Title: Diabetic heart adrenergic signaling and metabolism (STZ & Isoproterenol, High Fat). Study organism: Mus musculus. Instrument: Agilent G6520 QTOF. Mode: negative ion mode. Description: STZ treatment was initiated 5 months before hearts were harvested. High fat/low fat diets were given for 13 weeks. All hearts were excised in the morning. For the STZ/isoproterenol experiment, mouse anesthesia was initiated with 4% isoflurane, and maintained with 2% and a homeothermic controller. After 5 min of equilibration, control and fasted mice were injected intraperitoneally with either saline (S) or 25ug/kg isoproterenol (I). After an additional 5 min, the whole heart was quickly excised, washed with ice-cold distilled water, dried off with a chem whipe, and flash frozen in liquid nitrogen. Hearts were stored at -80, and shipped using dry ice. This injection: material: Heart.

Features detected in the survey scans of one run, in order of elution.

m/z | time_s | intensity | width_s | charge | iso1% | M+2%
398.866 | 1301 | 8.5e2 | 30 | - | - | -
435.280 | 1301 | 8.0e2 | 43 | - | - | -
318.886 | 1302 | 9.6e2 | 43 | - | - | -
442.867 | 1302 | 8.2e2 | 137 | - | - | -
488.286 | 1302 | 7.3e2 | 13 | - | - | -
456.835 | 1303 | 7.2e2 | 21 | - | - | -
473.276 | 1303 | 6.8e2 | 13 | - | - | -
275.103 | 1304 | 7.3e2 | 15 | - | - | -
325.018 | 1305 | 7.3e2 | 7 | - | - | -
450.311 | 1305 | 7.2e2 | 15 | - | - | -
268.902 | 1306 | 1.2e3 | 78 | - | - | -
518.843 | 1306 | 5.8e2 | 13 | - | - | -
289.909 | 1308 | 1.1e3 | 34 | - | - | -
463.272 | 1308 | 9.3e2 | 49 | - | - | -
120.041 | 1308 | 5.8e2 | 11 | - | - | -
299.822 | 1309 | 7.5e2 | 35 | - | - | -
474.844 | 1310 | 1.0e3 | 57 | - | - | -
397.869 | 1310 | 1.0e3 | 8 | - | - | -
270.897 | 1311 | 7.2e2 | 15 | - | - | -
203.056 | 1311 | 5.7e2 | 5 | - | - | -
434.295 | 1312 | 8.2e2 | 54 | - | - | -
136.891 | 1313 | 6.2e2 | 23 | - | - | -
157.014 | 1313 | 5.6e2 | 6 | - | - | -
138.940 | 1315 | 9.1e2 | 75 | - | - | -
247.047 | 1315 | 8.3e2 | 18 | - | - | -
380.902 | 1315 | 7.2e2 | 8 | - | - | -
477.270 | 1315 | 7.2e2 | 29 | - | - | -
462.271 | 1315 | 6.7e2 | 20 | - | - | -
408.283 | 1316 | 9.2e2 | 12 | - | - | -
938.996 | 1317 | 9.7e2 | 324 | - | - | -
447.275 | 1318 | 1.0e3 | 44 | - | - | -
275.220 | 1318 | 9.5e2 | 82 | - | - | -
412.826 | 1318 | 6.7e2 | 79 | - | - | -
693.972 | 1318 | 5.7e2 | 37 | - | - | -
176.896 | 1319 | 1.0e3 | 27 | - | - | -
276.932 | 1319 | 8.3e2 | 24 | - | - | -
828.991 | 1319 | 7.6e2 | 134 | - | - | -
230.914 | 1319 | 6.9e2 | 10 | - | - | -
313.907 | 1319 | 6.5e2 | 11 | - | - | -
603.960 | 1320 | 9.3e2 | 34 | - | - | -
270.902 | 1320 | 7.6e2 | 16 | - | - | -
297.821 | 1321 | 8.8e2 | 13 | - | - | -
500.839 | 1321 | 7.2e2 | 56 | - | - | -
330.918 | 1322 | 1.2e3 | 57 | - | - | -
473.282 | 1322 | 6.3e2 | 13 | - | - | -
167.002 | 1322 | 5.8e2 | 5 | - | - | -
325.021 | 1322 | 5.7e2 | 10 | - | - | -
280.904 | 1323 | 7.0e2 | 25 | - | - | -
379.915 | 1323 | 6.2e2 | 17 | - | - | -
338.899 | 1324 | 1.2e3 | 7 | - | - | -
398.861 | 1325 | 7.1e2 | 11 | - | - | -
141.019 | 1325 | 6.3e2 | 21 | - | - | -
408.279 | 1326 | 6.1e2 | 10 | - | - | -
290.906 | 1327 | 1.3e3 | 38 | - | - | -
255.233 | 1327 | 1.2e3 | 59 | - | - | -
488.282 | 1327 | 6.7e2 | 41 | - | - | -
188.940 | 1327 | 6.0e2 | 26 | - | - | -
330.922 | 1328 | 1.1e3 | 13 | - | - | -
197.958 | 1328 | 8.1e2 | 43 | - | - | -
303.014 | 1328 | 7.6e2 | 8 | - | - | -
983.999 | 1329 | 1.1e3 | 78 | - | - | -
380.906 | 1329 | 9.3e2 | 52 | - | - | -
174.059 | 1329 | 8.6e2 | 80 | - | - | -
528.924 | 1329 | 7.2e2 | 6 | - | - | -
534.947 | 1330 | 1.1e3 | 9 | - | - | -
455.972 | 1331 | 1.2e3 | 10 | - | - | -
534.944 | 1331 | 1.1e3 | 9 | - | - | -
129.020 | 1331 | 9.7e2 | 8 | - | - | -
196.036 | 1331 | 9.5e2 | 10 | - | - | -
179.031 | 1331 | 8.8e2 | 8 | - | - | -
276.932 | 1331 | 8.6e2 | 12 | - | - | -
134.036 | 1332 | 1.2e3 | 9 | - | - | -
283.264 | 1332 | 8.3e2 | 41 | - | - | -
199.042 | 1332 | 8.2e2 | 8 | - | - | -
501.269 | 1332 | 6.4e2 | 24 | - | - | -
528.930 | 1332 | 5.8e2 | 8 | - | - | -
176.926 | 1333 | 8.1e2 | 7 | - | - | -
411.078 | 1333 | 7.3e2 | 13 | - | - | -
311.910 | 1334 | 1.0e3 | 4 | - | - | -
423.274 | 1334 | 7.4e2 | 69 | - | - | -
959.979 | 1334 | 7.2e2 | 40 | - | - | -
173.075 | 1334 | 5.7e2 | 22 | - | - | -
408.283 | 1336 | 6.5e2 | 40 | - | - | -
365.890 | 1336 | 5.9e2 | 6 | - | - | -
442.866 | 1337 | 8.0e2 | 40 | - | - | -
216.918 | 1337 | 6.4e2 | 10 | - | - | -
358.883 | 1337 | 5.6e2 | 52 | - | - | -
289.914 | 1339 | 7.5e2 | 5 | - | - | -
230.917 | 1340 | 1.1e3 | 82 | - | - | -
503.280 | 1340 | 7.1e2 | 8 | - | - | -
299.817 | 1340 | 5.7e2 | 20 | - | - | -
152.987 | 1342 | 1.0e3 | 7 | - | - | -
449.289 | 1342 | 9.0e2 | 73 | - | - | -
463.275 | 1342 | 8.6e2 | 12 | - | - | -
299.821 | 1344 | 8.4e2 | 22 | - | - | -
137.937 | 1345 | 8.6e2 | 28 | - | - | -
428.839 | 1345 | 6.2e2 | 6 | - | - | -
578.819 | 1346 | 5.8e2 | 47 | - | - | -
176.919 | 1347 | 8.6e2 | 7 | - | - | -
98.953 | 1347 | 6.2e2 | 59 | - | - | -
254.960 | 1351 | 7.7e2 | 33 | - | - | -
275.107 | 1351 | 7.0e2 | 26 | - | - | -
247.048 | 1352 | 6.9e2 | 9 | - | - | -
289.910 | 1353 | 9.9e2 | 65 | - | - | -
270.895 | 1353 | 7.0e2 | 10 | - | - | -
290.905 | 1354 | 1.2e3 | 49 | - | - | -
273.883 | 1354 | 8.9e2 | 45 | - | - | -
332.917 | 1354 | 6.6e2 | 15 | - | - | -
434.297 | 1354 | 6.1e2 | 44 | - | - | -
301.017 | 1355 | 6.8e2 | 5 | - | - | -
395.869 | 1357 | 1.2e3 | 61 | - | - | -
500.844 | 1357 | 5.7e2 | 17 | - | - | -
378.994 | 1359 | 1.1e3 | 10 | - | - | -
365.891 | 1359 | 7.1e2 | 24 | - | - | -
195.908 | 1360 | 9.7e2 | 42 | - | - | -
442.871 | 1360 | 7.9e2 | 8 | - | - | -
398.864 | 1361 | 1.2e3 | 174 | - | - | -
314.904 | 1362 | 1.1e3 | 7 | - | - | -
959.976 | 1365 | 6.5e2 | 23 | - | - | -
390.252 | 1365 | 6.2e2 | 23 | - | - | -
209.935 | 1366 | 9.5e2 | 51 | - | - | -
503.275 | 1366 | 8.0e2 | 27 | - | - | -
456.831 | 1367 | 8.8e2 | 87 | - | - | -
276.932 | 1368 | 1.1e3 | 31 | - | - | -
372.973 | 1369 | 9.5e2 | 42 | - | - | -
314.908 | 1370 | 1.2e3 | 19 | - | - | -
177.041 | 1370 | 6.8e2 | 40 | - | - | -
503.279 | 1371 | 7.4e2 | 9 | - | - | -
487.282 | 1372 | 1.1e3 | 51 | - | - | -
1040.037 | 1372 | 8.2e2 | 64 | - | - | -
235.924 | 1372 | 8.1e2 | 21 | - | - | -
332.916 | 1372 | 6.0e2 | 5 | - | - | -
134.973 | 1372 | 5.9e2 | 21 | - | - | -
461.273 | 1374 | 1.2e3 | 52 | - | - | -
518.849 | 1374 | 9.3e2 | 22 | - | - | -
230.921 | 1374 | 8.1e2 | 7 | - | - | -
380.899 | 1374 | 8.0e2 | 11 | - | - | -
384.904 | 1376 | 9.6e2 | 7 | - | - | -
247.046 | 1377 | 7.7e2 | 18 | - | - | -
235.924 | 1377 | 7.5e2 | 18 | - | - | -
280.903 | 1377 | 6.3e2 | 24 | - | - | -
462.266 | 1379 | 5.7e2 | 21 | - | - | -
216.916 | 1380 | 6.9e2 | 32 | - | - | -
489.276 | 1381 | 9.4e2 | 21 | - | - | -
209.936 | 1382 | 8.6e2 | 29 | - | - | -
442.869 | 1382 | 8.5e2 | 114 | - | - | -
500.839 | 1382 | 7.2e2 | 71 | - | - | -
283.262 | 1382 | 6.2e2 | 12 | - | - | -
275.106 | 1383 | 7.3e2 | 11 | - | - | -
291.096 | 1383 | 5.9e2 | 24 | - | - | -
318.886 | 1384 | 1.2e3 | 156 | - | - | -
370.872 | 1384 | 1.1e3 | 8 | - | - | -
152.939 | 1384 | 6.2e2 | 25 | - | - | -
254.964 | 1388 | 6.3e2 | 6 | - | - | -
297.823 | 1389 | 8.4e2 | 16 | - | - | -
439.876 | 1389 | 8.3e2 | 105 | - | - | -
254.959 | 1389 | 6.7e2 | 13 | - | - | -
275.110 | 1389 | 6.0e2 | 6 | - | - | -
332.915 | 1390 | 6.4e2 | 6 | - | - | -
316.883 | 1391 | 7.8e2 | 13 | - | - | -
247.045 | 1391 | 7.1e2 | 43 | - | - | -
365.890 | 1391 | 7.0e2 | 47 | - | - | -
603.960 | 1392 | 7.6e2 | 102 | - | - | -
461.268 | 1393 | 1.0e3 | 8 | - | - | -
268.902 | 1393 | 9.7e2 | 44 | - | - | -
138.941 | 1393 | 9.1e2 | 7 | - | - | -
313.908 | 1395 | 1.0e3 | 54 | - | - | -
273.884 | 1395 | 1.0e3 | 79 | - | - | -
276.933 | 1395 | 9.2e2 | 19 | - | - | -
235.923 | 1395 | 7.6e2 | 58 | - | - | -
216.921 | 1396 | 5.7e2 | 16 | - | - | -
289.912 | 1397 | 9.7e2 | 32 | - | - | -
116.072 | 1398 | 6.1e2 | 61 | - | - | -
137.938 | 1398 | 6.0e2 | 30 | - | - | -
275.218 | 1398 | 5.7e2 | 9 | - | - | -
216.916 | 1400 | 7.8e2 | 15 | - | - | -
176.896 | 1403 | 7.9e2 | 8 | - | - | -
463.262 | 1403 | 5.7e2 | 12 | - | - | -
313.911 | 1404 | 8.7e2 | 34 | - | - | -
138.940 | 1404 | 8.1e2 | 11 | - | - | -
416.269 | 1405 | 6.9e2 | 29 | - | - | -
297.825 | 1405 | 6.2e2 | 17 | - | - | -
1015.997 | 1405 | 5.8e2 | 31 | - | - | -
456.833 | 1406 | 8.5e2 | 25 | - | - | -
197.957 | 1406 | 7.4e2 | 67 | - | - | -
176.046 | 1407 | 1.0e3 | 30 | - | - | -
275.107 | 1407 | 6.3e2 | 20 | - | - | -
313.906 | 1409 | 8.1e2 | 11 | - | - | -
442.872 | 1409 | 7.8e2 | 20 | - | - | -
463.270 | 1411 | 6.4e2 | 28 | - | - | -
345.003 | 1411 | 5.6e2 | 37 | - | - | -
209.933 | 1412 | 1.0e3 | 47 | - | - | -
983.996 | 1412 | 9.9e2 | 43 | - | - | -
487.287 | 1412 | 9.0e2 | 12 | - | - | -
197.036 | 1412 | 6.6e2 | 19 | - | - | -
216.920 | 1412 | 6.0e2 | 8 | - | - | -
173.076 | 1412 | 5.9e2 | 36 | - | - | -
489.280 | 1413 | 9.1e2 | 47 | - | - | -
276.931 | 1414 | 8.3e2 | 20 | - | - | -
503.280 | 1414 | 6.9e2 | 43 | - | - | -
